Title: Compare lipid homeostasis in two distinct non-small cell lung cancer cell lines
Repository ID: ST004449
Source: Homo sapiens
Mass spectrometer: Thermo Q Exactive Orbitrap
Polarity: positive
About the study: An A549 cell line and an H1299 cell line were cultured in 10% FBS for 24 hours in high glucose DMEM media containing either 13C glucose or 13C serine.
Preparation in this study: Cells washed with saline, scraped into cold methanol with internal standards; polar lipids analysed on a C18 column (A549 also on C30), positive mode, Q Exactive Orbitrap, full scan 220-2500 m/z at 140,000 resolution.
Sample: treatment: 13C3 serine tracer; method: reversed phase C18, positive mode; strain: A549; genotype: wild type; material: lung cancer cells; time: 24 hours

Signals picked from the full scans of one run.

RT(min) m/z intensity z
1.05 442.8740 1.1e7 1
1.05 584.8330 6.7e6 -
1.05 724.7946 5.7e6 -
1.05 582.8358 5.5e6 -
1.05 700.7502 4.8e6 -
1.05 446.8679 3.7e6 -
1.05 722.7978 3.6e6 -
1.05 726.7920 3.6e6 -
1.05 236.8833 3.4e6 -
1.05 302.9122 3.4e6 -
1.05 586.8300 3.3e6 -
1.05 246.0946 3.1e6 -
1.05 460.8450 3.0e6 -
1.05 362.8679 2.9e6 -
1.06 244.9538 6.1e7 1
1.06 280.0918 3.2e7 1
1.06 296.0657 1.7e7 -
1.06 362.0947 1.0e7 -
1.06 524.8772 7.1e6 1
1.06 384.9153 7.1e6 -
1.06 666.8360 6.6e6 -
1.06 664.8390 4.8e6 -
1.06 386.9123 4.6e6 -
1.06 806.7982 4.6e6 -
1.06 371.0200 4.1e6 -
1.06 808.7951 3.6e6 -
1.06 526.1011 3.5e6 -
1.06 437.0491 3.2e6 -
1.06 864.7566 3.1e6 -
1.06 804.8001 3.1e6 -
1.06 668.8333 3.0e6 -
1.06 302.0737 2.9e6 -
1.08 466.9185 2.0e7 1
1.08 355.0460 1.0e7 1
1.08 601.0555 7.7e6 -
1.08 606.8803 7.2e6 1
1.08 688.8835 7.0e6 1
1.08 748.8393 6.1e6 1
1.08 519.0524 5.7e6 1
1.08 830.8427 5.3e6 1
1.08 580.0007 5.3e6 -
1.08 746.8421 4.6e6 1
1.08 333.9915 4.5e6 -
1.08 828.8452 3.9e6 1
1.08 326.0559 3.8e6 -
1.08 298.0246 3.3e6 -
1.08 497.9973 3.3e6 -
1.08 888.8008 2.9e6 -
1.08 683.0582 2.9e6 1
1.09 408.9598 2.3e7 1
1.09 260.9277 2.1e7 1
1.09 630.9246 1.2e7 1
1.09 548.9216 1.2e7 1
1.09 794.9310 1.1e7 1
1.09 712.9279 1.0e7 1
1.09 770.8867 7.7e6 1
1.09 854.8873 5.9e6 -
1.09 482.8925 5.4e6 -
1.09 852.8894 5.2e6 1
1.09 299.0086 4.8e6 -
1.09 326.9567 4.6e6 -
1.09 925.0230 3.7e6 1
1.09 1007.0266 3.7e6 1
1.09 484.8895 3.4e6 -
1.09 564.8956 3.1e6 -
1.09 728.9006 2.9e6 -
1.10 268.9981 1.5e8 1
1.10 515.0074 1.1e8 1
1.10 433.0042 7.2e7 1
1.10 490.9629 4.3e7 1
1.10 572.9660 2.7e7 1
1.10 654.9691 1.7e7 1
1.10 736.9722 1.4e7 1
1.10 818.9754 1.4e7 1
1.10 506.9371 1.0e7 1
1.10 843.0201 9.5e6 1
1.10 340.0716 6.8e6 -
1.10 588.9399 6.7e6 -
1.10 424.9337 6.2e6 -
1.10 876.9342 6.0e6 1
1.10 900.9783 5.4e6 1
1.10 670.9421 4.8e6 -
1.10 276.9016 3.9e6 -
1.10 810.9025 3.4e6 -
1.10 776.9883 3.4e6 -
1.10 834.9469 3.3e6 -
1.12 597.0105 4.8e7 1
1.12 284.9721 3.5e7 1
1.12 530.9815 2.7e7 1
1.12 679.0135 2.4e7 1
1.12 448.9782 2.0e7 1
1.12 351.0011 1.8e7 1
1.12 761.0168 1.3e7 1
1.12 612.9841 1.1e7 1
1.12 366.9750 6.1e6 1
1.12 694.9863 5.7e6 1
1.12 546.9553 4.1e6 -
1.12 300.9460 3.9e6 -
1.12 752.9439 3.7e6 -
1.12 202.9693 3.2e6 -
1.12 464.9523 2.9e6 -
1.15 374.0365 6.5e6 1
1.15 376.0432 5.7e6 -
1.15 531.0019 4.9e6 1
1.15 474.0462 4.4e6 1
1.15 354.0613 3.8e6 1
1.15 556.0493 3.5e6 1
1.15 613.0059 2.9e6 1
1.16 226.9877 7.9e6 1
1.16 292.9593 4.6e6 -
1.16 352.0546 4.3e6 1
1.16 242.9618 3.3e6 -
1.16 538.9687 3.0e6 -
1.16 472.9969 2.9e6 1
1.16 390.9937 2.9e6 -
1.17 310.0400 5.0e6 -
1.19 330.0728 5.9e6 1
1.19 332.0794 5.5e6 1
1.22 228.0371 4.7e6 1
1.23 308.0910 4.1e6 1
1.23 310.0976 3.8e6 1
1.24 206.0555 6.8e6 1
1.24 222.0294 3.6e6 1
4.52 282.2037 3.3e6 1
5.00 327.0077 3.9e6 1
5.11 337.1040 2.7e7 1
5.11 315.1221 5.1e6 1
5.61 304.2992 7.9e6 1
5.61 434.8813 6.0e6 1
5.62 430.8875 1.8e7 1
5.62 452.8693 9.7e6 1
5.62 428.8906 9.1e6 1
5.62 450.8723 5.2e6 1
5.62 456.8631 3.4e6 1
5.71 357.1465 5.3e6 1
5.75 365.1348 4.2e6 1
5.77 310.2348 5.9e6 1
5.77 288.2530 4.8e6 1
5.98 399.2499 5.4e6 1
6.01 267.1715 3.8e6 1
6.02 200.2007 9.1e6 1
6.03 371.1619 4.4e6 1
6.03 205.0857 3.6e6 1
6.05 301.1403 1.6e7 1
6.05 279.1586 9.7e6 1
6.06 256.2995 4.7e6 1
6.31 332.3307 1.3e7 1
6.64 502.2923 5.0e6 1
6.81 289.3224 3.4e7 1
6.81 329.3148 2.3e7 1
6.81 496.3389 8.8e6 1
6.82 307.3329 1.4e7 1
6.90 228.2319 2.9e6 1
7.00 496.3388 8.4e7 1
7.00 518.3206 2.9e7 1
7.04 522.3543 4.7e6 1
7.11 315.1737 1.8e7 1
7.11 337.1555 1.3e7 1
7.16 360.3619 4.0e6 1
7.22 529.3986 3.1e6 1
7.25 522.3549 2.0e7 1
7.25 544.3367 6.4e6 1
7.35 301.2108 1.3e7 1
7.47 510.3552 3.5e6 1
7.56 438.2976 3.7e6 1
7.71 524.3709 7.4e6 1
7.86 654.3304 3.9e7 1
7.86 659.2855 3.8e7 1
7.86 696.3522 6.8e6 1
7.86 675.2595 4.5e6 1
7.87 637.3041 1.3e8 1
7.90 278.2447 2.9e6 1
7.91 256.2628 2.2e7 1
7.94 524.3702 8.9e7 1
7.94 546.3519 3.2e7 1
8.00 376.3178 3.2e6 1
8.04 482.3238 3.4e6 1
8.13 353.2658 8.9e6 1
8.21 717.6138 3.3e6 1
8.23 349.2369 5.2e6 1
8.24 371.2187 5.1e6 1
8.35 329.2421 1.5e7 1
8.35 386.3251 4.5e6 1
8.35 411.2452 3.5e6 1
8.58 365.3016 1.4e7 1
8.59 325.3094 5.3e6 1
8.59 283.2626 5.2e6 1
8.65 408.3076 1.0e7 1
8.65 228.1954 6.8e6 1
8.71 385.2342 2.3e7 1
8.73 363.2524 2.5e7 1
8.90 408.3077 5.3e6 1
8.90 228.1954 5.0e6 1
8.93 284.2942 1.1e7 1
8.97 681.6490 3.3e7 1
8.99 701.6176 1.2e8 1
8.99 723.5991 3.2e7 1
8.99 760.6659 1.4e7 1
8.99 683.6074 5.5e6 1
9.00 665.5950 3.5e6 1
9.04 481.2553 3.2e6 1
9.10 381.2966 4.6e7 1
9.10 341.3042 1.5e7 1
9.10 359.3147 6.8e6 1
9.10 699.6025 4.0e6 1
9.10 379.3177 3.9e6 1
9.12 310.3097 4.1e6 1
9.29 728.5877 3.2e6 1
9.31 557.2086 1.4e7 1
9.31 562.1638 7.3e6 1
9.35 401.3409 7.5e6 1
9.35 423.3227 3.8e6 1
9.39 684.5619 3.5e6 1
9.44 338.3412 4.5e6 1
9.49 640.5352 3.4e6 1
9.53 729.6493 3.8e6 1
9.55 391.2835 4.7e7 1
9.55 413.2653 4.0e7 1
9.55 279.1585 6.0e6 1
9.59 596.5085 3.6e6 1
9.62 371.3147 6.0e7 1
9.62 393.2964 5.5e7 1
9.62 259.1899 9.0e6 1
9.76 744.5616 6.2e6 1
9.76 766.5435 3.1e6 1
9.83 385.2729 1.0e7 1
9.83 889.4985 5.6e6 1
9.83 884.5431 3.2e6 1
9.83 867.5165 3.0e6 1
9.87 736.5117 9.5e6 1
10.00 338.3411 2.1e8 1
10.00 360.3229 1.0e8 1
10.00 675.6750 1.6e7 1
10.00 321.3145 1.2e7 1
10.05 762.5270 5.8e6 1
10.11 585.2397 7.2e7 1
10.11 590.1945 3.4e7 1
10.22 339.2889 4.3e6 1
10.22 385.2730 4.1e6 1
10.22 843.5146 3.4e6 1
10.31 366.3725 3.4e6 1
10.35 419.3150 5.0e6 1
10.35 441.2970 4.8e6 1
10.41 623.5027 3.3e6 1
10.43 575.5029 5.8e6 1
10.44 599.5027 2.5e7 1
10.44 365.1049 1.1e7 1
10.44 881.5144 1.1e7 1
10.44 859.5324 5.2e6 1
10.44 903.4962 3.2e6 1
10.44 1184.7705 3.0e6 1
10.53 649.5181 3.6e6 1
10.56 625.5182 5.0e7 1
10.56 907.5296 2.2e7 1
10.56 929.5116 6.0e6 1
10.56 637.6230 4.5e6 1
10.56 738.5475 2.9e6 1
10.57 885.5479 1.2e7 1
10.57 902.5746 5.2e6 1
10.58 657.5918 1.8e7 1
10.58 764.5439 4.2e6 1
10.58 679.5741 4.1e6 1
10.67 675.5428 5.0e7 1
10.67 697.5245 1.6e7 1
10.70 340.3566 4.9e6 1
10.71 613.5178 5.7e6 1
10.74 678.5054 8.3e7 1
10.74 700.4872 2.0e7 1
10.74 702.5045 3.6e6 1
10.76 877.6334 6.0e7 1
10.76 855.6517 5.0e7 1
10.76 837.6410 1.4e7 1
10.76 513.5358 9.6e6 1
10.76 876.6274 4.0e6 -
10.76 854.6455 2.9e6 -
10.77 657.2334 5.7e6 1
10.79 601.5178 1.3e7 1
10.79 859.5290 9.3e6 1
10.79 883.5287 4.0e6 1
10.79 366.3719 3.4e6 1
10.80 683.6071 6.0e6 1
10.80 639.5333 2.9e6 1
10.81 613.2704 2.5e8 1
10.81 618.2252 7.6e7 1
10.81 634.1993 5.5e6 1
10.81 700.2289 3.2e6 1
10.84 701.5579 1.1e8 1
10.84 723.5395 3.3e7 1
10.86 577.5179 5.5e7 1
10.87 771.5131 1.3e7 1
10.90 603.5335 4.9e7 1
10.90 726.5028 2.2e7 1
10.90 885.5450 1.4e7 1
10.90 429.3717 7.0e6 1
10.90 814.6022 5.2e6 1
10.90 863.5628 4.8e6 1
10.91 752.5629 6.6e6 1
10.93 651.5331 2.6e7 1
10.93 933.5442 8.9e6 1
10.93 928.5889 3.6e6 1
10.94 677.5576 1.3e7 1
10.94 730.5804 6.0e6 1
10.94 568.5285 3.9e6 1
10.96 904.5894 3.9e7 1
10.96 728.5206 6.0e6 1
10.96 341.3039 4.4e6 1
10.96 1774.1184 3.8e6 1
10.97 627.5334 5.1e8 1
10.97 704.5209 2.4e8 1
10.97 887.5627 1.1e8 1
10.97 909.5445 1.0e8 1
10.97 1796.1004 6.4e6 1
10.97 925.5163 4.1e6 1
10.97 583.3229 3.7e6 1
10.99 689.5578 1.1e8 1
11.00 711.5393 5.1e6 1
11.01 531.5463 2.9e6 1
11.03 715.5807 5.2e7 1
11.03 675.5883 3.8e7 1
11.03 693.5989 3.6e7 1
11.03 765.5365 2.5e7 1
11.03 513.5359 1.0e7 1
11.03 762.5266 9.2e6 1
11.03 615.5335 7.9e6 1
11.03 931.5268 6.6e6 1
11.03 752.6472 4.4e6 1
11.03 591.5335 3.0e6 1
11.04 778.5366 1.1e7 1
11.04 714.5744 4.0e6 -
11.06 692.5213 3.0e7 1
11.06 653.5491 1.8e7 -
11.06 787.5187 6.8e6 1
11.07 714.5033 5.3e6 1
11.10 839.5523 9.9e6 1
11.10 776.5178 5.3e6 1
11.10 861.5347 3.0e6 1
11.11 754.5366 2.2e7 1
11.13 730.5369 1.1e8 1
11.13 665.6544 3.1e7 1
11.13 752.5188 2.3e7 1
11.13 813.5389 9.5e6 -
11.13 837.5349 8.2e6 1
11.13 789.5465 4.5e6 -
11.13 531.4069 3.9e6 1
11.13 641.5493 3.3e6 1
11.13 834.5235 3.0e6 -
11.14 685.6231 1.1e8 1
11.14 707.6050 2.6e7 1
11.14 667.6123 1.5e7 1
11.14 744.6715 1.2e7 1
11.14 664.5266 6.3e6 1
11.14 788.5456 4.3e6 -
11.17 579.5340 3.3e6 1
11.18 651.3427 4.5e6 1
11.20 653.5492 3.0e7 1
11.20 804.5524 1.2e7 1
11.20 935.5606 1.2e7 1
11.20 913.5732 7.8e6 1
11.20 930.6062 3.6e6 1
11.21 740.5178 8.3e6 -
11.21 657.2338 7.8e6 1
11.24 933.5428 3.3e6 -
11.24 516.4248 3.0e6 1
11.26 911.5603 2.6e7 1
11.26 906.6053 5.9e6 1
11.26 636.4947 3.3e6 1
11.27 629.5490 1.4e8 1
11.27 718.5363 4.4e7 1
11.27 889.5783 1.8e7 1
11.27 865.5781 4.4e6 1
11.28 703.5740 1.2e9 1
11.28 725.5548 1.3e8 1
11.28 605.5490 6.2e7 1
11.28 1406.1404 1.3e7 1
11.28 887.5606 9.4e6 1
11.28 741.5237 4.5e6 -
11.30 807.5588 5.8e6 -
11.30 1428.1231 4.4e6 1
11.30 690.5415 3.7e6 1
11.30 809.5660 3.5e6 1
11.33 655.5645 3.9e7 1
11.33 915.5943 8.4e6 1
11.33 854.5677 6.2e6 1
11.33 682.5587 3.1e6 1
11.33 932.6220 2.9e6 1
11.34 937.5759 9.3e6 1
11.34 1410.1044 3.2e6 1
11.36 780.5522 6.0e7 1
11.37 1412.0644 8.3e6 1
11.37 802.5337 8.3e6 1
11.37 810.5225 6.3e6 1
11.37 765.5852 4.4e6 1
11.37 1434.0451 3.5e6 1
11.38 706.5370 7.3e8 1
11.38 728.5184 1.0e8 1
11.38 841.5678 5.7e6 1
11.40 817.5666 1.2e7 -
11.40 738.5053 1.1e7 1
11.40 830.5676 1.0e7 1
11.40 744.4951 3.4e6 1
